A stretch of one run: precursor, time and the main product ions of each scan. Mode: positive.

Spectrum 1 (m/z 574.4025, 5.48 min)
557.344 <100>
556.431 <61>
565.191 <58>
539.279 <37>
497.311 <17>
487.316 <17>
565.965 <16>
514.304 <15>
555.498 <14>
548.143 <11>
481.026 <11>
507.466 <10>
517.474 <9>
531.365 <9>
486.286 <8>
401.237 <8>
513.354 <8>
488.273 <8>
532.764 <8>
538.336 <7>
530.291 <7>
529.351 <7>
511.143 <6>
211.147 <6>
329.362 <6>
312.015 <6>
527.382 <6>
516.255 <6>
489.314 <6>
327.219 <6>
295.155 <5>
481.929 <5>
311.140 <5>
405.272 <5>
544.422 <5>
476.065 <5>

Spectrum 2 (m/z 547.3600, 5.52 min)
529.326 <100>
530.353 <95>
487.396 <49>
538.174 <32>
488.430 <17>
489.309 <15>
486.744 <11>
541.190 <11>
475.454 <9>
538.935 <9>
459.207 <8>
473.272 <8>
503.383 <7>
485.352 <6>
499.222 <6>
431.314 <6>
511.792 <6>
423.508 <5>
510.653 <5>
501.556 <4>
417.339 <4>
512.502 <4>
305.257 <4>
515.223 <4>
483.372 <4>
133.116 <4>
507.128 <4>
336.360 <4>
491.266 <4>
267.161 <3>
285.105 <3>
465.272 <3>
419.287 <3>
484.277 <3>
441.289 <3>
446.522 <3>

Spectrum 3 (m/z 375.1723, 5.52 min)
319.110 <100>
375.174 <60>
263.048 <48>

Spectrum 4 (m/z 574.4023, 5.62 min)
556.342 <100>
557.417 <86>
416.322 <15>
539.270 <10>
518.248 <9>
487.408 <8>
497.386 <8>
555.175 <7>
565.513 <6>
516.353 <6>
400.935 <6>
527.742 <6>
530.299 <5>
544.436 <5>
521.362 <5>
488.235 <5>
496.686 <5>
455.408 <5>
467.510 <5>
179.190 <5>
287.210 <5>
283.293 <5>
513.994 <5>
489.249 <4>
437.324 <4>
441.327 <4>
563.099 <4>
444.338 <4>
281.194 <4>
431.182 <4>
411.129 <3>
536.160 <3>
362.337 <3>
542.259 <3>
430.167 <3>
231.217 <3>

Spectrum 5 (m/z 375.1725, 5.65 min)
319.110 <100>
375.173 <61>
263.048 <48>

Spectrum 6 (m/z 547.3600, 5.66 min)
538.562 <100>
530.383 <73>
487.429 <58>
537.787 <54>
529.388 <54>
488.275 <24>
486.807 <12>
475.282 <9>
489.318 <7>
431.294 <7>
528.528 <6>
539.477 <6>
473.319 <5>
511.492 <5>
353.207 <5>
459.382 <4>
471.412 <4>
509.267 <3>
540.643 <3>
279.216 <3>
399.265 <3>
416.920 <3>
387.231 <3>
325.262 <3>
435.482 <3>
267.126 <3>
424.381 <3>
385.314 <3>
505.111 <3>
329.279 <3>
494.161 <2>
155.091 <2>
472.308 <2>
319.351 <2>
516.902 <2>
252.306 <2>

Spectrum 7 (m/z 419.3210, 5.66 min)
192.096 <100>
191.090 <91>
209.123 <64>
163.117 <44>
162.111 <23>
373.316 <8>
190.084 <7>
133.084 <4>
372.310 <4>
208.116 <4>
134.091 <4>
191.112 <3>
150.086 <2>
190.106 <2>

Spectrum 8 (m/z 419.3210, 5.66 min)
209.115 <100>
401.303 <26>
400.331 <18>
191.075 <14>
192.097 <13>
208.110 <10>
373.308 <10>
372.329 <8>
163.106 <5>
162.127 <3>
190.115 <2>

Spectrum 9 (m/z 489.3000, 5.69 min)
377.179 <100>
376.177 <52>
320.114 <15>
433.244 <15>
321.116 <14>
375.172 <10>
319.108 <6>
338.786 <3>
431.222 <3>
462.028 <3>
176.943 <3>
354.140 <3>
154.933 <2>
203.072 <2>
98.058 <2>
264.014 <2>
100.880 <2>

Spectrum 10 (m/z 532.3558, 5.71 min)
375.173 <100>
431.236 <64>
487.299 <17>
319.110 <6>

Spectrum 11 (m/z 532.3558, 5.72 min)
487.228 <100>
431.186 <22>
487.909 <3>

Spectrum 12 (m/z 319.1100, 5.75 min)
263.047 <100>
319.110 <68>
233.154 <12>
301.217 <5>
215.144 <3>

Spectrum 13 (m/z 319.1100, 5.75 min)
263.041 <100>
301.219 <21>
233.164 <21>
273.168 <2>

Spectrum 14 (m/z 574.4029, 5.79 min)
556.461 <100>
557.472 <63>
487.366 <14>
514.157 <14>
539.246 <13>
451.380 <12>
488.377 <6>
452.370 <6>
538.226 <5>
497.358 <5>
516.554 <5>
531.406 <5>
271.017 <4>
512.552 <4>
431.084 <4>
416.421 <4>
386.650 <4>
388.218 <4>
369.047 <4>
490.380 <3>
423.380 <3>
566.113 <3>
518.249 <3>
528.519 <3>
385.165 <3>
545.421 <2>
455.260 <2>
134.148 <2>
253.136 <2>
515.264 <2>
139.088 <2>
521.423 <2>
445.329 <2>
379.427 <2>
517.272 <2>

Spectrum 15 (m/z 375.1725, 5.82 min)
319.110 <100>
375.174 <60>
263.048 <47>

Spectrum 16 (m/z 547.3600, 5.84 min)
538.246 <100>
538.906 <30>
530.362 <16>
529.347 <15>
487.307 <12>
475.108 <12>
475.872 <3>
488.334 <2>

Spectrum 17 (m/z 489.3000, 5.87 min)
377.179 <100>
376.176 <66>
321.117 <17>
320.114 <13>
433.243 <13>
375.176 <7>
429.258 <7>
432.237 <7>
319.110 <4>
227.037 <3>
319.164 <3>
273.976 <3>
446.986 <3>
467.998 <3>
303.332 <3>
366.848 <3>
136.016 <3>
117.975 <2>
108.140 <2>
384.069 <2>

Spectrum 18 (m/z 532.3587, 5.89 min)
375.173 <100>
431.236 <87>
133.086 <57>
277.217 <51>
487.299 <32>
165.092 <30>
233.191 <26>
121.065 <18>
403.234 <18>
177.113 <16>
209.118 <14>
515.359 <8>
147.081 <7>
321.243 <6>
319.110 <4>
315.181 <4>
191.107 <4>
359.207 <4>
259.206 <3>
221.139 <3>
131.071 <2>

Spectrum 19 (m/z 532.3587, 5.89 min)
515.337 <100>
487.298 <56>
431.224 <12>
403.262 <4>
516.031 <2>

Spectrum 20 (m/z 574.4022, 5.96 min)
481.354 <100>
488.340 <27>
487.425 <24>
557.332 <19>
458.865 <15>
539.230 <14>
353.278 <10>
426.361 <10>
472.882 <9>
148.164 <8>
209.150 <7>
497.362 <7>
510.463 <7>
498.264 <6>
521.198 <6>
359.270 <6>
303.175 <6>
328.020 <6>
556.286 <5>
545.072 <5>
519.198 <5>
299.866 <5>
566.448 <5>
253.866 <5>
486.689 <5>
461.302 <5>
230.147 <5>
529.452 <4>
292.354 <4>
430.353 <4>
425.351 <4>
269.193 <4>
133.022 <4>
211.194 <3>
323.240 <3>
555.354 <3>

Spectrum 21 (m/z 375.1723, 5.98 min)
319.110 <100>
375.174 <60>
263.048 <47>

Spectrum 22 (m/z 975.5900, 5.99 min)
376.176 <100>
375.173 <91>
432.238 <32>
377.180 <31>
431.235 <25>
433.243 <18>
319.110 <16>
320.113 <12>
488.298 <4>
263.037 <3>
487.296 <3>
973.163 <2>
529.492 <2>
704.625 <2>
503.523 <2>
718.887 <2>
645.228 <2>
879.381 <2>
241.830 <2>
596.987 <2>
169.838 <2>
457.146 <2>
724.867 <2>
499.004 <2>
544.414 <2>
606.517 <2>
187.196 <2>

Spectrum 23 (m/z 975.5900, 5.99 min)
488.286 <100>
487.295 <66>
489.282 <49>
375.127 <47>
376.154 <43>
432.193 <40>
431.182 <32>
377.142 <15>
433.192 <15>
319.054 <9>
320.108 <7>
263.075 <4>

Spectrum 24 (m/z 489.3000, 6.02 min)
433.217 <100>
432.244 <39>
472.312 <37>
471.317 <25>
377.177 <10>
376.190 <7>
431.246 <4>

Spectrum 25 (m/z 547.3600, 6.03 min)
487.337 <100>
530.391 <75>
488.352 <45>
538.272 <34>
529.367 <30>
538.947 <12>
432.278 <8>
311.280 <6>
442.045 <6>
255.262 <4>
120.951 <4>
528.288 <4>
431.285 <4>
489.449 <4>
407.701 <4>
494.185 <3>
515.270 <3>
339.351 <3>
273.767 <3>
501.415 <3>
164.133 <3>
475.342 <3>
250.916 <3>
531.037 <3>
502.814 <2>
232.289 <2>
391.402 <2>
511.401 <2>
355.123 <2>
238.232 <2>
205.136 <2>
496.603 <2>
443.262 <2>
343.410 <2>

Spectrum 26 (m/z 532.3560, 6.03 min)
487.258 <100>
431.160 <24>
515.360 <16>

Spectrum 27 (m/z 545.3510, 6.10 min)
489.268 <100>
527.458 <80>
345.255 <45>
502.187 <35>
474.851 <31>
485.090 <27>
469.233 <24>
385.267 <24>
443.398 <23>
516.574 <20>
513.291 <20>
477.799 <19>
509.214 <19>
515.450 <18>
301.335 <18>
279.155 <18>
237.200 <17>
235.135 <16>
487.295 <13>
325.108 <13>
431.236 <12>
375.379 <10>
486.308 <10>
500.983 <10>
256.852 <10>
471.293 <10>
397.292 <9>
315.024 <9>
517.411 <8>
269.147 <8>
379.951 <8>
339.319 <6>
313.322 <6>
413.095 <6>
261.231 <6>
453.865 <5>

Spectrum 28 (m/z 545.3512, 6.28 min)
527.287 <100>
528.443 <92>
485.204 <50>
487.329 <45>
536.730 <29>
509.323 <29>
501.335 <28>
489.201 <24>
486.447 <21>
471.197 <20>
503.829 <17>
385.219 <16>
510.323 <16>
457.294 <14>
415.357 <13>
357.274 <12>
535.826 <12>
405.405 <12>
447.112 <11>
345.185 <11>
461.058 <10>
123.128 <10>
316.941 <10>
513.332 <10>
371.338 <9>
265.222 <9>
515.400 <9>
488.007 <9>
413.311 <9>
295.229 <9>
407.265 <8>
221.191 <8>
455.386 <8>
406.229 <7>
327.201 <7>
502.342 <7>

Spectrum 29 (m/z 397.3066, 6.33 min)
379.207 <100>
337.203 <42>
351.324 <25>
361.349 <18>
309.122 <18>
267.159 <17>
209.053 <13>
271.256 <13>
380.166 <13>
339.127 <12>
283.101 <9>
338.182 <9>
251.172 <7>
237.063 <6>
151.041 <6>
335.277 <6>
207.241 <6>
193.120 <6>
233.233 <6>
353.035 <6>
365.246 <6>
253.281 <6>
297.237 <5>
321.169 <5>
109.014 <5>
388.871 <4>
137.013 <4>
355.119 <4>
295.182 <4>
239.130 <4>
278.992 <4>
333.410 <4>
341.135 <4>
197.067 <4>
301.333 <4>
227.145 <4>

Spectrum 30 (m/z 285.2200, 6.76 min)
267.140 <100>
243.139 <65>
229.103 <41>
257.206 <39>
135.006 <21>
215.240 <19>
227.135 <17>
225.147 <16>
201.122 <15>
187.135 <13>
163.081 <13>
161.055 <11>
205.237 <10>
239.198 <8>
159.138 <8>
199.111 <8>
123.133 <8>
137.139 <8>
241.081 <7>
149.084 <7>
197.103 <7>
177.131 <7>
175.121 <7>
189.179 <7>
211.192 <6>
151.181 <6>
121.134 <5>
173.071 <5>
191.201 <5>
108.994 <5>
203.139 <5>
253.185 <5>
147.055 <5>
213.257 <5>
268.132 <4>
95.049 <4>

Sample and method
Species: Homo sapiens
Instrument: LTQ Velos ETD
Method: LC-MS/MS lipidomics, positive mode
Material: cerebrospinal fluid
Clinical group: reference population, no known metabolic disease
Study: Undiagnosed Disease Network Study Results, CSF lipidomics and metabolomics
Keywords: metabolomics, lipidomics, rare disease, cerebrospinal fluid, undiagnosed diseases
